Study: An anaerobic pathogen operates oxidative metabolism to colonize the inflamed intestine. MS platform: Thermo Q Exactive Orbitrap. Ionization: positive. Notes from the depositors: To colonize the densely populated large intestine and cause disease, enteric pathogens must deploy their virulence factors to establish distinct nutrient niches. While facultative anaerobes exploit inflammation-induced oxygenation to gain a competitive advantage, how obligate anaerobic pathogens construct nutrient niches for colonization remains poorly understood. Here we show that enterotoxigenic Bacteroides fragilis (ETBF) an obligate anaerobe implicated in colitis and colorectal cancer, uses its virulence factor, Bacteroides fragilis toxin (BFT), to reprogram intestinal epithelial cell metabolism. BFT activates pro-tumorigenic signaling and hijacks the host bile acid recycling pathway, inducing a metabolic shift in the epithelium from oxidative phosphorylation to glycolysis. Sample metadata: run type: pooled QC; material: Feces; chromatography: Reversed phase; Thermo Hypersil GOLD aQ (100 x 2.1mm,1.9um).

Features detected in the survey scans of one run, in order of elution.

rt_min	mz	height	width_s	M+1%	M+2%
19.89	111.020	1.5e6	3	-	-
19.89	87.081	7.5e5	12	-	-
19.89	90.526	7.4e5	2	-	-
19.90	92.037	1.0e6	3	-	-
19.91	80.050	1.7e6	6	-	-
19.91	74.096	1.8e6	3	-	-
19.91	438.379	7.3e5	11	-	-
19.94	111.020	1.5e6	3	-	-
19.94	394.353	7.4e5	11	23	-
19.95	84.081	4.5e6	3	-	-
19.96	482.405	6.5e5	10	29	-
19.96	118.086	1.9e6	5	-	-
19.97	92.037	1.0e6	4	-	-
19.97	90.526	7.3e5	2	-	-
20.01	74.096	1.8e6	7	-	-
20.01	111.020	1.5e6	4	-	-
20.01	102.034	6.6e5	6	-	-
20.02	526.314	8.0e5	6	-	-
20.04	92.037	9.6e5	2	-	-
20.06	118.086	1.7e6	1	-	-
20.06	83.061	1.8e6	4	1	-
20.06	111.020	1.5e6	2	-	-
20.07	507.140	9.4e5	4	31	6
20.10	74.096	1.7e6	2	-	-
20.10	118.086	1.9e6	12	-	-
20.10	90.526	7.7e5	8	-	-
20.11	92.037	1.0e6	4	-	-
20.12	102.034	7.3e5	5	-	-
20.16	80.050	1.7e6	3	-	-
20.16	90.526	8.2e5	4	-	-
20.16	74.096	1.7e6	4	-	-
20.17	92.037	9.7e5	3	-	-
20.18	111.020	1.7e6	10	-	-
20.18	74.096	1.6e6	4	-	-
20.18	87.081	7.5e5	4	-	-
20.19	90.526	8.0e5	3	-	-
20.21	87.081	7.4e5	3	-	-
20.22	92.037	1.0e6	3	-	-
20.22	102.034	7.5e5	17	-	-
20.22	112.018	6.7e5	4	-	-
20.23	83.061	1.7e6	4	-	-
20.25	90.526	7.8e5	4	-	-
20.25	87.081	7.0e5	2	-	-
20.27	74.096	1.6e6	11	-	-
20.28	83.061	1.7e6	4	-	-
20.29	92.037	9.8e5	6	-	-
20.29	87.081	7.4e5	3	-	-
20.30	80.050	1.7e6	4	-	-
20.33	111.020	1.6e6	4	-	-
20.33	92.037	1.0e6	2	-	-
20.34	112.018	6.8e5	5	-	-
20.35	80.050	1.7e6	6	-	-
20.35	90.526	8.1e5	7	-	-
20.36	87.081	7.8e5	5	-	-
20.40	84.081	4.7e6	2	-	-
20.41	92.037	9.6e5	3	-	-
20.44	118.086	1.8e6	5	-	-
20.45	74.096	1.5e6	3	-	-
20.46	80.050	1.7e6	2	-	-
20.46	111.020	1.5e6	3	-	-
20.47	92.037	9.3e5	2	-	-
20.49	87.081	7.4e5	4	-	-
20.49	92.037	1.0e6	5	-	-
20.50	111.020	1.6e6	2	-	-
20.51	87.081	7.8e5	3	-	-
20.52	80.050	1.7e6	3	-	-
20.53	80.050	1.6e6	1	-	-
20.55	80.050	1.7e6	2	-	-
20.55	111.020	1.7e6	5	-	-
20.55	112.018	6.6e5	2	-	-
20.58	87.081	7.2e5	2	-	-
20.60	92.037	1.0e6	3	-	-
20.61	87.081	6.8e5	2	-	-
20.62	83.061	1.9e6	9	-	-
20.62	111.020	1.8e6	4	-	-
20.62	102.034	8.5e5	9	-	-
20.63	80.050	1.6e6	2	-	-
20.63	74.096	1.3e6	2	-	-
20.64	80.050	1.7e6	6	-	-
20.64	118.086	1.7e6	13	-	-
20.64	92.037	1.0e6	4	-	-
20.65	84.081	5.0e6	1	-	-
20.66	90.526	8.2e5	5	-	-
20.66	112.018	7.1e5	9	-	-
20.67	74.096	1.3e6	2	-	-
20.67	92.037	1.0e6	2	-	-
20.68	80.050	1.7e6	3	-	-
20.69	83.061	1.7e6	3	-	-
20.69	87.081	8.2e5	2	-	-
20.70	74.096	1.4e6	3	-	-
20.70	80.050	1.7e6	2	-	-
20.70	83.061	1.6e6	3	-	-
20.72	118.086	1.6e6	2	-	-
20.72	87.081	7.7e5	5	-	-
20.73	111.020	1.6e6	3	-	-
20.73	92.037	1.0e6	2	-	-
20.75	92.037	1.0e6	2	-	-
20.76	111.020	1.6e6	3	-	-
20.76	74.096	1.3e6	5	-	-
20.77	83.061	1.9e6	6	-	-
20.77	118.086	1.7e6	2	-	-
20.78	92.037	1.0e6	2	-	-
20.79	118.086	1.7e6	2	-	-
20.82	80.050	1.7e6	2	-	-
20.82	87.081	7.5e5	3	-	-
20.83	83.061	1.8e6	2	-	-
20.83	118.086	1.7e6	2	-	-
20.83	111.020	1.6e6	2	-	-
20.83	74.096	1.3e6	1	-	-
20.83	92.037	1.0e6	3	-	-
20.85	80.050	1.7e6	3	-	-
20.85	111.020	1.7e6	1	-	-
20.85	118.086	1.6e6	1	-	-
20.85	87.081	7.6e5	2	-	-
20.87	80.050	1.6e6	1	-	-
20.87	90.526	8.1e5	9	-	-
20.88	118.086	1.7e6	4	-	-
20.88	74.096	1.3e6	7	-	-
20.89	87.081	7.6e5	2	-	-
20.89	112.018	6.9e5	7	-	-
20.90	83.061	1.8e6	2	-	-
20.91	102.034	7.6e5	5	-	-
20.91	80.050	1.8e6	5	-	-
20.91	111.020	1.7e6	4	-	-
20.91	90.526	8.1e5	5	-	-
20.93	92.037	1.0e6	1	-	-
20.94	87.081	7.4e5	2	-	-
20.96	111.020	1.6e6	2	-	-
20.96	74.096	1.3e6	4	-	-
20.96	118.086	1.8e6	2	-	-
20.96	112.018	7.0e5	6	-	-
20.98	83.061	1.8e6	2	-	-
20.99	118.086	1.8e6	3	-	-
20.99	80.050	1.7e6	4	-	-
20.99	90.526	7.9e5	3	-	-
21.00	92.037	1.0e6	4	-	-
21.02	87.081	7.2e5	4	-	-
21.03	92.037	9.8e5	3	-	-
21.03	112.018	7.0e5	2	-	-
21.04	83.061	1.8e6	4	-	-
21.04	90.526	7.6e5	5	-	-
21.06	87.081	7.0e5	2	-	-
21.07	92.037	9.8e5	1	-	-
21.09	546.488	1.6e6	9	-	-
21.09	87.081	7.0e5	1	-	-
21.10	80.050	1.7e6	5	-	-
21.10	102.034	8.1e5	4	-	-
21.10	112.018	7.0e5	3	-	-
21.10	92.037	9.7e5	3	-	-
21.15	87.081	8.4e5	4	-	-
21.15	99.056	6.4e5	3	-	-
21.17	112.018	6.7e5	3	-	-
21.18	92.037	1.0e6	4	-	-
21.20	83.061	1.9e6	19	-	-
21.20	80.050	1.8e6	9	-	-
21.20	102.034	7.8e5	5	-	-
21.20	112.018	7.4e5	4	-	-
21.20	87.081	7.8e5	4	-	-
21.21	90.526	7.7e5	6	-	-
21.23	111.020	1.8e6	10	-	-
21.24	92.037	1.0e6	2	-	-
21.24	90.526	8.0e5	3	-	-
21.24	87.081	7.8e5	5	-	-
21.27	118.086	2.0e6	6	-	-
21.28	90.526	7.7e5	6	-	-
21.29	111.020	1.5e6	1	-	-
21.29	84.081	4.9e6	1	-	-
21.29	118.086	1.9e6	3	-	-
21.29	99.055	7.1e5	7	-	-
21.30	92.037	9.4e5	2	-	-
21.33	84.081	5.1e6	4	-	-
21.33	80.050	1.6e6	1	-	-
21.39	87.081	7.5e5	4	-	-
21.41	92.037	1.0e6	12	-	-
21.41	102.034	8.4e5	8	-	-
21.42	83.061	1.7e6	2	-	-
21.43	80.050	1.8e6	9	-	-
21.43	102.034	6.8e5	3	-	-
21.43	83.061	1.9e6	2	-	-
21.43	111.020	1.8e6	10	-	-
21.43	112.018	7.3e5	7	-	-
21.44	90.526	7.9e5	6	-	-
21.46	74.096	1.0e6	13	-	-
21.48	80.050	1.7e6	2	-	-
21.48	111.020	1.6e6	4	1	-
21.48	90.526	7.6e5	2	-	-
21.49	112.018	6.6e5	4	-	-
21.53	84.081	5.2e6	2	-	-
21.53	87.081	7.3e5	4	-	-
21.54	84.081	5.0e6	2	-	-
21.56	92.037	9.9e5	4	-	-
21.58	87.081	7.0e5	3	-	-
21.59	111.020	1.6e6	5	-	-
21.61	90.526	7.7e5	3	-	-
21.62	87.081	7.2e5	3	-	-
21.63	84.081	4.8e6	1	6	-
21.63	90.526	7.9e5	5	-	-
21.65	80.050	1.7e6	4	-	-
21.65	74.096	9.7e5	16	-	-
21.65	112.018	6.7e5	8	-	-
21.65	99.055	6.4e5	7	-	-
21.66	92.037	9.8e5	3	-	-
21.68	87.081	7.0e5	4	-	-
21.69	111.020	1.7e6	5	-	-
21.69	92.037	9.9e5	5	-	-
21.74	80.050	1.6e6	2	-	-
21.74	90.526	8.3e5	5	-	-
21.76	118.086	1.8e6	19	-	-
21.76	83.061	1.7e6	10	1	-
21.76	80.050	1.7e6	4	-	-
21.76	111.020	1.7e6	5	-	-
21.76	102.034	7.4e5	16	-	-
21.76	87.081	7.2e5	5	-	-
21.76	112.018	7.1e5	9	-	-
21.76	99.055	6.4e5	5	-	-
21.77	84.081	5.2e6	1	7	-
21.80	111.020	1.5e6	2	-	-
21.81	92.037	9.9e5	5	-	-
21.81	90.526	7.7e5	2	-	-
21.82	84.081	4.6e6	3	-	-
21.82	87.081	7.2e5	2	-	-
21.84	111.020	1.7e6	2	-	-
21.85	80.050	1.8e6	4	-	-
21.85	118.086	1.7e6	7	-	-
21.85	90.526	8.1e5	1	-	-
21.86	111.020	1.7e6	4	-	-
21.87	84.081	5.1e6	1	-	-
21.89	83.061	2.0e6	4	-	-
21.90	90.526	7.7e5	3	-	-
21.91	92.037	1.0e6	2	-	-
21.91	87.081	7.4e5	2	-	-
21.92	87.081	6.5e5	2	-	-
21.92	83.061	1.8e6	3	-	-
21.92	80.050	1.7e6	6	-	-
21.92	92.037	9.3e5	1	-	-
21.94	83.061	1.4e6	3	-	-
21.97	92.037	9.2e5	3	-	-
22.00	92.037	1.0e6	1	-	-
22.01	80.050	1.8e6	4	-	-
22.01	111.020	1.7e6	7	-	-
22.01	112.018	7.3e5	11	-	-
22.02	92.037	9.6e5	4	-	-
22.02	87.081	7.1e5	2	-	-
22.05	90.526	7.8e5	4	-	-
22.05	87.081	7.4e5	3	-	-
22.08	118.086	1.8e6	9	-	-
22.08	90.526	7.2e5	1	-	-
22.08	80.050	1.7e6	5	-	-
22.08	111.020	1.7e6	3	-	-
22.09	118.086	1.8e6	11	-	-
22.12	80.050	1.6e6	3	-	-
22.12	112.018	6.7e5	2	-	-
22.13	111.020	1.6e6	2	-	-
22.15	84.081	5.1e6	1	6	-
22.16	87.081	7.3e5	8	-	-
22.17	80.050	1.7e6	3	-	-
22.17	90.526	8.0e5	8	-	-
22.20	92.037	9.9e5	6	-	-
22.20	112.018	7.9e5	5	-	-
22.20	83.061	1.9e6	4	-	-
22.20	111.020	1.9e6	4	-	-
22.20	102.034	8.0e5	25	-	-
22.22	111.020	1.8e6	2	-	-
22.24	90.526	8.0e5	5	-	-
22.27	80.050	1.8e6	3	-	-
22.27	111.020	1.7e6	3	-	-
22.27	112.018	7.3e5	3	-	-
22.27	87.081	7.3e5	4	-	-
22.27	99.055	6.8e5	4	-	-
22.30	84.081	4.9e6	2	-	-
22.31	226.180	3.6e6	7	14	-
22.31	408.308	1.6e6	7	24	-
22.31	431.384	1.6e6	7	29	-
22.31	244.191	6.8e5	7	14	-
22.32	228.196	1.8e6	7	15	-
22.35	111.020	1.7e6	4	-	-
22.35	87.081	7.6e5	6	-	-
22.35	102.034	7.2e5	4	-	-
22.35	83.061	1.9e6	6	-	-
22.35	80.050	1.8e6	2	-	-
22.36	87.081	7.2e5	3	-	-
22.39	111.020	1.8e6	3	-	-
22.39	90.526	8.2e5	8	-	-
22.39	112.018	7.2e5	7	-	-
22.39	92.037	1.0e6	6	-	-
22.41	112.018	6.5e5	1	-	-
22.42	83.061	1.7e6	2	-	-
22.42	99.055	6.5e5	12	-	-
22.44	90.526	7.8e5	2	-	-
22.45	83.061	1.7e6	3	-	-
22.46	80.050	1.8e6	5	-	-
22.46	111.020	1.7e6	4	-	-
22.46	112.018	6.8e5	4	-	-
22.46	118.086	1.8e6	11	-	-
22.51	112.018	6.7e5	2	-	-
22.52	90.526	8.2e5	3	-	-
22.52	87.081	7.8e5	6	-	-
22.53	83.061	1.6e6	3	-	-
22.54	112.018	6.5e5	4	-	-
22.54	111.020	1.8e6	6	-	-
22.55	90.526	8.3e5	2	-	-
22.58	118.086	1.7e6	7	-	-
22.59	80.050	1.8e6	6	-	-
22.59	87.081	7.2e5	2	-	-
22.60	111.020	1.7e6	2	-	-
22.62	111.020	1.8e6	1	-	-
22.62	118.086	1.7e6	2	-	-
22.62	92.037	9.2e5	2	-	-
22.62	99.055	6.4e5	8	-	-
22.62	87.081	7.4e5	2	-	-
22.65	112.018	6.8e5	4	-	-
22.66	90.526	8.4e5	2	-	-
22.66	87.081	7.6e5	2	-	-
22.66	80.050	1.8e6	2	-	-
22.66	111.020	1.7e6	3	-	-
22.67	92.037	1.1e6	5	-	-
22.68	83.061	1.5e6	4	-	-
22.69	111.020	1.7e6	2	-	-
22.69	118.086	1.7e6	4	-	-
22.69	90.526	8.8e5	2	-	-
22.71	87.081	7.6e5	7	-	-
22.72	92.037	9.9e5	2	-	-
22.72	90.526	8.2e5	3	-	-
22.75	554.176	7.2e5	7	50	32
22.78	92.037	1.0e6	5	7	-
22.78	90.526	7.8e5	1	-	-
22.78	83.061	1.9e6	9	-	-
22.79	90.526	8.3e5	4	-	-
22.80	228.196	2.5e6	8	14	-
22.80	226.180	2.2e6	8	13	-
22.80	111.020	1.9e6	4	-	-
22.80	244.191	1.5e6	7	14	1
22.80	408.308	1.2e6	7	-	-
22.80	431.384	1.2e6	8	29	5
22.82	80.050	1.7e6	4	7	-
22.82	87.081	7.6e5	3	-	-
22.84	92.037	9.4e5	2	-	-
22.85	83.061	1.8e6	3	-	-
22.85	112.018	7.6e5	13	-	-
22.87	87.081	7.7e5	4	-	-
22.88	92.037	1.0e6	3	-	-
22.90	118.086	2.1e6	5	-	-
22.90	99.055	6.5e5	5	-	-
22.91	90.526	7.9e5	2	-	-
22.91	87.081	6.8e5	2	-	-
22.92	111.020	1.7e6	2	-	-
22.92	80.050	1.7e6	4	-	-
22.92	112.018	6.9e5	3	-	-
22.92	162.076	1.5e6	463	-	-
22.93	84.081	4.9e6	1	-	-
22.95	118.086	2.0e6	5	-	-
22.95	112.018	6.7e5	2	-	-
22.97	90.526	8.3e5	3	-	-
22.97	80.050	1.8e6	5	-	-
22.97	111.020	1.8e6	3	-	-
22.97	87.081	7.9e5	8	-	-
22.99	111.020	1.9e6	1	-	-
22.99	83.061	1.8e6	5	-	-
22.99	112.018	7.7e5	3	-	-
22.99	92.037	1.1e6	15	-	-
22.99	90.526	8.4e5	1	-	-
23.01	90.526	7.7e5	5	-	-
23.04	80.050	1.7e6	5	-	-
23.05	84.081	5.1e6	2	-	-
23.05	111.020	1.7e6	2	-	-
23.10	90.526	7.5e5	2	-	-
23.11	87.081	7.3e5	9	-	-
23.12	80.050	1.7e6	3	-	-
23.12	90.526	7.8e5	1	-	-
23.14	90.526	7.9e5	1	-	-
23.15	112.018	7.8e5	8	-	-
23.17	80.050	1.7e6	2	-	-
23.17	90.526	8.1e5	4	-	-
23.17	92.037	9.8e5	1	-	-
23.18	111.020	1.9e6	7	-	-
23.18	83.061	1.9e6	13	-	-
23.22	80.050	1.7e6	7	-	-
23.24	90.526	8.6e5	3	-	-
23.24	118.086	1.9e6	26	-	-
23.24	99.055	7.1e5	14	-	-
23.26	92.037	9.3e5	3	-	-
23.29	90.526	8.7e5	2	-	-
23.30	84.081	5.0e6	2	-	-
23.30	92.037	9.0e5	3	-	-
23.31	112.018	7.0e5	4	-	-
23.33	111.020	1.7e6	6	-	-
23.33	87.081	7.3e5	9	-	-
23.33	92.037	9.6e5	5	-	-
23.36	90.526	1.1e6	4	-	-
23.41	92.037	9.5e5	1	-	-
23.42	90.526	1.2e6	4	-	-
23.45	112.018	6.5e5	3	-	-
23.46	90.526	1.3e6	3	-	-
23.46	87.081	7.4e5	5	-	-
23.47	111.020	1.8e6	6	-	-
23.47	83.061	1.8e6	4	-	-
23.47	102.034	1.2e6	16	-	-
23.47	81.521	7.6e5	9	-	-
23.47	112.018	7.3e5	7	-	-
23.47	92.037	1.0e6	9	-	-
